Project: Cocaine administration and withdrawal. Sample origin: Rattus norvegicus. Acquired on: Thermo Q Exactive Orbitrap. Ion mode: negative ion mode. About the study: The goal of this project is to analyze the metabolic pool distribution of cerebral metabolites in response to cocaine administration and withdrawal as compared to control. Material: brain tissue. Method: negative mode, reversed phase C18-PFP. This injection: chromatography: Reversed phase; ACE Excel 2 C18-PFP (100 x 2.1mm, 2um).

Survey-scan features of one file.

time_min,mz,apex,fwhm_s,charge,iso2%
6.01,991.0,8.1e3,3,-,-
6.01,744.7,7.9e3,6,-,-
6.01,585.4,7.0e3,5,-,-
6.01,436.4,6.1e3,4,-,-
6.02,352.4,3.4e4,2,-,-
6.02,900.1,2.5e4,4,-,-
6.02,944.9,1.9e4,9,1,-
6.02,691.8,1.5e4,3,-,-
6.02,946.4,1.1e4,4,-,-
6.02,988.1,7.0e3,2,-,-
6.03,782.2,2.0e4,4,-,-
6.03,954.4,1.2e4,6,-,-
6.03,976.9,8.3e3,11,-,-
6.03,960.7,7.8e3,5,-,-
6.03,813.2,7.0e3,7,-,-
6.03,752.6,6.8e3,7,-,-
6.03,895.4,3.6e4,2,-,-
6.03,965.7,2.6e4,3,-,-
6.03,899.2,2.2e4,13,-,-
6.03,914.2,2.1e4,4,-,-
6.03,691.2,2.0e4,5,-,-
6.03,952.3,1.7e4,13,-,-
6.03,830.4,1.5e4,6,-,-
6.03,940.0,1.5e4,7,-,-
6.03,955.4,1.4e4,3,-,-
6.03,791.4,1.3e4,5,-,-
6.03,824.4,1.1e4,2,1,-
6.03,786.7,8.7e3,4,1,-
6.03,680.5,8.1e3,8,-,-
6.03,992.7,6.6e3,4,-,-
6.03,493.4,6.1e3,3,-,-
6.04,688.5,1.3e4,3,-,-
6.04,719.6,1.2e4,4,-,-
6.04,638.7,1.0e4,7,-,-
6.04,393.4,9.7e3,7,-,-
6.04,984.0,8.2e3,3,-,-
6.04,804.7,7.6e3,7,-,-
6.04,987.0,7.5e3,3,-,-
6.04,507.6,7.3e3,14,-,-
6.04,770.5,6.3e3,4,-,-
